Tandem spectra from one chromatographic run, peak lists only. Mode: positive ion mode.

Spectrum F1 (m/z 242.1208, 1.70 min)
90.0328   12, 93.0571   29, 93.0749   19, 106.0636   100, 146.0732   48, 159.1863   22, 162.0309   22, 165.2142   12, 180.2188   11, 237.9311   17

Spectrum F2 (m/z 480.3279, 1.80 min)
50.0065   14, 72.0817   29, 81.0631   45, 86.0935   28, 104.1056   100, 181.0141   18, 184.0733   26, 219.1264   29, 236.9221   23, 240.0981   22

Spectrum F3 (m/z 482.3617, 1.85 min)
86.1031   11, 98.9246   4, 104.1062   100, 108.9301   4, 113.9600   4, 124.9984   10, 193.1116   4, 333.7780   3, 456.7285   4, 482.3650   11

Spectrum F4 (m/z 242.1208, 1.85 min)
59.0089   10, 62.9916   19, 78.0339   19, 93.0582   28, 106.0667   100, 113.9385   9, 161.0111   14, 184.1172   28, 196.7771   11, 210.7640   9

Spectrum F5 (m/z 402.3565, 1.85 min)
57.0692   18, 58.0655   10, 83.0838   17, 85.0977   20, 85.1181   18, 283.2612   100, 283.3402   20, 285.2568   14, 342.9283   9, 391.8759   9

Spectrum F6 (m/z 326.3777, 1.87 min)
41.0394   6, 43.0540   51, 44.0516   7, 46.0637   10, 55.0497   9, 57.0706   46, 58.0642   14, 71.0921   3, 186.2216   50, 326.3778   100

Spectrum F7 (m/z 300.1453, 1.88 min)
67.0386   14, 84.9773   5, 92.0508   8, 93.0594   23, 93.0889   7, 106.0644   100, 106.1069   9, 136.9992   5, 203.9731   7, 282.1292   12

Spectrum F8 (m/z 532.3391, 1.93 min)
104.1125   33, 173.1412   8, 174.1697   15, 209.1454   13, 214.2635   10, 255.0855   8, 291.2635   7, 433.9650   20, 473.2586   100, 473.7732   11

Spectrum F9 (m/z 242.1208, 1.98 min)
54.0856   8, 77.0394   31, 78.0298   18, 78.9848   16, 91.0256   30, 93.0624   23, 106.0658   100, 106.9961   7, 178.0661   25, 182.8503   7

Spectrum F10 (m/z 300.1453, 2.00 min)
89.0554   15, 93.0580   12, 106.0619   100, 106.1011   11, 108.0727   17, 108.1038   12, 108.9729   14, 212.0805   15, 224.0430   9, 300.1473   47

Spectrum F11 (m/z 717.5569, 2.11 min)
174.9597   10, 358.1458   18, 390.2386   100, 396.8828   13, 450.7094   6, 459.0891   7, 510.7820   7, 527.6665   6, 617.5651   14, 706.5050   8

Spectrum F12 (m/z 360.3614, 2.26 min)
58.0649   79, 58.0852   7, 59.0677   9, 91.0545   100, 91.1270   5, 92.0596   19, 157.1283   8, 234.1791   4, 268.3054   31, 296.2359   5

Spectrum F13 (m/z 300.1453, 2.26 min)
43.0511   13, 44.0531   18, 55.0593   20, 59.0306   13, 59.0463   9, 78.0370   9, 93.0572   16, 106.0644   100, 108.0898   25, 122.0730   22

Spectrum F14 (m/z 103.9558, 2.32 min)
45.0337   94, 45.0754   9, 45.3300   17, 48.6845   8, 60.0807   100, 60.1057   19, 60.1528   12, 62.9373   16, 68.1925   7, 68.2930   9

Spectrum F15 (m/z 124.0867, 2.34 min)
42.0366   100, 53.9570   34, 73.0079   35, 82.1039   32, 95.8918   34, 121.9601   33

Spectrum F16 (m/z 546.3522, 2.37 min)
77.8877   5, 104.1094   100, 104.1442   6, 146.9845   21, 275.9392   10, 322.2615   5, 367.7753   5, 487.2791   62, 493.7500   4, 494.1581   5

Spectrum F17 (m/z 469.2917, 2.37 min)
186.0249   19, 220.7990   19, 254.7706   20, 264.8252   20, 269.2935   32, 343.2078   100, 370.1365   20, 455.3303   23, 464.9529   22, 465.2752   20

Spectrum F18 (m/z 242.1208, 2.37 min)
60.9744   30, 62.9862   27, 77.0353   56, 77.0535   31, 83.9846   22, 93.0577   100, 106.0646   86, 106.0943   28, 107.0650   25, 186.0820   34

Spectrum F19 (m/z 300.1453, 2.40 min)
44.0520   100, 67.0389   33, 90.9625   44, 90.9891   39, 93.0892   16, 106.0608   23, 106.0806   19, 172.0877   56, 242.1637   23, 283.1407   20

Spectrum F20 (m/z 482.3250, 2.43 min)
44.0510   64, 57.0888   27, 69.0683   54, 90.9764   27, 95.0967   18, 283.1662   20, 310.3043   30, 341.3005   100, 341.7060   28, 342.2907   34

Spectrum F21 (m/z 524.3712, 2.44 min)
57.0711   5, 60.0801   6, 86.1078   4, 104.1041   47, 184.0708   100, 184.1542   4, 332.1429   5, 418.8935   4, 497.5352   4, 506.3603   10

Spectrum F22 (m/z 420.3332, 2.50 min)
50.0471   15, 57.0683   77, 69.0006   55, 69.0301   13, 100.0643   13, 127.0552   9, 165.0888   31, 171.1330   100, 171.1891   15, 194.9996   16

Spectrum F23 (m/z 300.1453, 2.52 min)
45.0320   15, 80.0537   46, 80.1060   11, 92.0474   44, 92.0736   16, 93.0569   88, 106.0620   100, 106.0965   12, 106.9633   28, 240.0447   11

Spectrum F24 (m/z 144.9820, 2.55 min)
40.5332   6, 42.3973   6, 42.8605   7, 45.7449   8, 48.1495   7, 62.9294   100, 62.9757   10, 87.2430   7, 100.5744   7, 101.6690   6

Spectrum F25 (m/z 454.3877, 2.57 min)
60.0799   15, 85.0311   100, 96.0775   10, 96.9974   10, 163.1397   20, 168.0245   11, 243.8250   23, 270.2920   36, 274.3127   11, 356.0598   11

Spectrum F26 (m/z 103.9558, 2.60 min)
41.2934   50, 57.5265   40, 63.1026   55, 63.6552   76, 71.6457   100, 83.4751   49, 101.2746   40

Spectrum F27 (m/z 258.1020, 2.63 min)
45.0135   14, 58.0646   44, 58.0901   13, 67.0443   13, 77.0509   14, 93.0593   100, 106.0623   58, 178.8102   17, 186.0547   34, 188.0002   26

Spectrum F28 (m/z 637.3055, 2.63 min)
57.0708   13, 77.0459   9, 260.9987   10, 337.0260   23, 433.1757   5, 440.8253   7, 525.1772   22, 525.2527   5, 581.2372   100, 637.3071   51

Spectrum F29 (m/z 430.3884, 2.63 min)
57.0768   4, 69.0685   33, 69.1013   7, 81.1091   5, 83.1025   5, 214.9668   6, 311.2979   100, 311.3449   23, 312.2887   6, 430.3823   30

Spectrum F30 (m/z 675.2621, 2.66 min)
153.0719   100, 178.8265   45, 230.8261   34, 274.3226   31, 300.8511   37, 457.5396   31, 550.6644   34, 634.8551   34, 639.5801   50, 671.0046   32

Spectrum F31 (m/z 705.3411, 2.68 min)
69.0452   100, 173.8573   7, 300.2957   9, 346.1486   7, 396.1497   7, 402.8580   8, 415.7673   6, 498.1628   6, 505.5711   7, 516.3696   9

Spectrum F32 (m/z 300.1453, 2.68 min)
50.0493   12, 59.0303   38, 89.0551   36, 106.0603   100, 108.9772   31, 121.0107   13, 171.0696   20, 228.8837   9, 254.0736   10, 287.7062   9

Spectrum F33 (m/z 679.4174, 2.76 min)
381.1920   52, 406.4731   58, 438.3957   62, 454.3985   58, 474.4020   100, 511.5059   67, 542.7976   54, 628.9613   62, 643.5798   54, 661.4990   67

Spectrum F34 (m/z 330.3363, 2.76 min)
49.9463   44, 66.0651   32, 73.0475   100, 84.9720   31, 88.0881   72, 106.0998   32, 197.1639   31, 260.0321   29

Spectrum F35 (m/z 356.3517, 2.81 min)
44.9485   9, 70.0643   18, 70.0924   9, 71.0829   17, 88.0801   100, 103.0057   11, 196.8093   7, 245.8421   7, 246.2160   8, 295.7810   7

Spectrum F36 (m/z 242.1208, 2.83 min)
74.0231   14, 78.0354   33, 87.9365   12, 99.1257   25, 106.0636   100, 106.1066   28, 106.9657   31, 150.0347   24, 164.8825   11

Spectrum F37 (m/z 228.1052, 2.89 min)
93.0622   88, 106.0948   48, 113.0144   45, 150.0375   61, 170.0623   100, 188.1842   60

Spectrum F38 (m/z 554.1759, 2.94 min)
45.0182   100, 59.0620   36, 73.0448   31, 207.0287   42, 223.0748   62, 266.9979   24, 281.0452   36, 339.0352   27, 355.0612   94, 371.1016   31

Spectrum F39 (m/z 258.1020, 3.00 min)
58.0631   25, 93.0516   59, 106.0641   100, 150.1797   11, 169.1956   9, 180.0903   28, 224.1633   12

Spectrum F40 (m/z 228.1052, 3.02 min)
56.0837   8, 106.0637   100, 106.1181   10, 106.1348   11

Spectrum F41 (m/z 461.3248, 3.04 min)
58.0377   12, 112.8984   12, 212.0752   12, 285.8191   11, 376.8139   45, 376.8941   12, 440.1018   18, 447.5312   16, 449.4659   11, 461.3237   100

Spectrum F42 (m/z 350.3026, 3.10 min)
59.0319   52, 61.0155   19, 87.0598   55, 87.0960   19, 89.0406   100, 89.0779   18, 116.1341   16, 171.1145   24, 171.1487   13, 350.3073   20

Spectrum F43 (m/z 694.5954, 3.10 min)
64.9030   7, 87.0471   11, 171.1969   10, 223.1797   11, 350.3076   100, 350.6523   11, 351.2362   13, 367.2920   18, 368.2824   11, 472.0405   9

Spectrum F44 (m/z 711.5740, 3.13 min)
46.0016   7, 131.9602   13, 152.0126   7, 203.1286   9, 274.2325   17, 367.2803   100, 416.7050   6, 470.3196   6, 620.4909   7, 682.7626   14

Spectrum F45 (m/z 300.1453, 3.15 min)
45.0354   76, 67.0380   40, 89.0635   61, 93.0564   100, 106.0640   84, 106.9599   31, 118.9935   51, 122.0936   59, 168.0490   81, 194.1668   29

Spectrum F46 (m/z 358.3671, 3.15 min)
70.0658   100, 71.0835   20, 73.9342   12, 88.0761   19, 102.0937   31, 165.1924   12, 230.1717   12, 312.9258   12, 340.3594   39, 342.7994   27

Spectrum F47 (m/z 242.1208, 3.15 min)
78.0551   4, 78.9843   22, 79.0172   7, 106.0658   100, 106.1127   17, 107.0675   7, 125.1075   4, 150.0414   5, 166.9691   5, 206.9946   5

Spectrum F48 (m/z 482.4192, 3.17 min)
45.0349   16, 60.0816   19, 71.0841   19, 85.0275   100, 85.0504   18, 242.8215   15, 288.9279   10, 339.2377   16, 425.8424   16, 482.4156   56

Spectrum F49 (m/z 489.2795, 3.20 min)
90.9781   57, 102.0461   12, 217.9967   6, 262.7166   6, 284.7325   6, 348.3102   6, 349.3293   6, 416.6803   9, 421.2889   100, 471.5718   7

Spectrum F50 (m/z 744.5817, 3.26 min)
45.0344   43, 71.0829   25, 89.0570   82, 89.0847   29, 133.0795   39, 157.1134   27, 161.1175   100, 313.3223   24, 397.2317   22, 744.5814   83

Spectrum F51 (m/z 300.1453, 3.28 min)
42.0366   8, 78.0330   14, 93.0569   27, 106.0653   100, 109.1060   24, 134.9883   6, 137.0031   7, 171.8872   10, 241.0782   6, 300.1421   31

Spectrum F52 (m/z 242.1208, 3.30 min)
77.0363   15, 78.9861   18, 92.8904   7, 93.0559   7, 106.0656   100, 121.0040   8, 155.0823   7, 195.8869   13, 221.0979   7, 222.9522   7

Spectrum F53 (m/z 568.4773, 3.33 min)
45.0341   26, 57.0698   100, 89.0537   14, 109.0615   41, 117.0873   42, 133.0899   19, 159.0997   15, 334.1245   13, 502.5627   15, 551.4491   19

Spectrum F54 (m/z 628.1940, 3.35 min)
149.0438   10, 173.1132   18, 223.0625   25, 223.1067   9, 266.9976   59, 341.0107   15, 355.0718   100, 371.1051   56, 429.0764   18, 446.0742   9

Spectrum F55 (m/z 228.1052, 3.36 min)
47.9544   12, 58.0901   10, 76.9929   11, 85.9648   10, 88.0384   13, 93.0611   38, 102.9356   11, 106.0659   100, 135.8999   10, 149.9182   11

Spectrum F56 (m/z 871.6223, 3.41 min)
117.0853   37, 203.9397   14, 244.8834   14, 337.1339   14, 344.7173   14, 354.4344   14, 444.0502   24, 585.0720   20, 734.1917   27, 855.6637   100

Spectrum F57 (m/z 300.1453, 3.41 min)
65.0415   30, 68.0090   11, 93.0590   95, 106.0651   100, 106.1006   11, 149.1313   15, 165.1921   11, 245.2971   14, 282.1418   18, 282.3333   12

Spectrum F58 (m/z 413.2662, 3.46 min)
44.0532   13, 106.0554   13, 199.9358   13, 292.1954   13, 317.3713   13, 343.4171   11, 354.9991   11, 358.2208   11, 410.1292   13, 413.2655   100

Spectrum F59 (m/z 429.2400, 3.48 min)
70.0983   34, 86.0297   52, 93.0725   97, 93.0893   50, 121.0356   36, 175.0759   100, 175.1191   50, 200.7696   34, 415.7733   34, 422.0928   33

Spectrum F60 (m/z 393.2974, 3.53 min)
89.0575   24, 149.0318   72, 150.0330   25, 151.0309   100, 163.0726   14, 241.9552   24, 247.1719   18, 273.0836   30, 280.8879   14, 310.2991   14

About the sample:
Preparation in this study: Tissue extracted with acetonitrile:isopropanol:water (3:3:2), dried and resuspended in 50% acetonitrile; Q-TOF LC-MS/MS, positive mode.
Sample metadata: method: Q-TOF LC-MS/MS positive mode; run type: pooled QC
Project: Metabolomics Workbench ST000330 - GNPS - Effects of Zinc on GI tract metabolites (Part 1: Esophagus)
Accession: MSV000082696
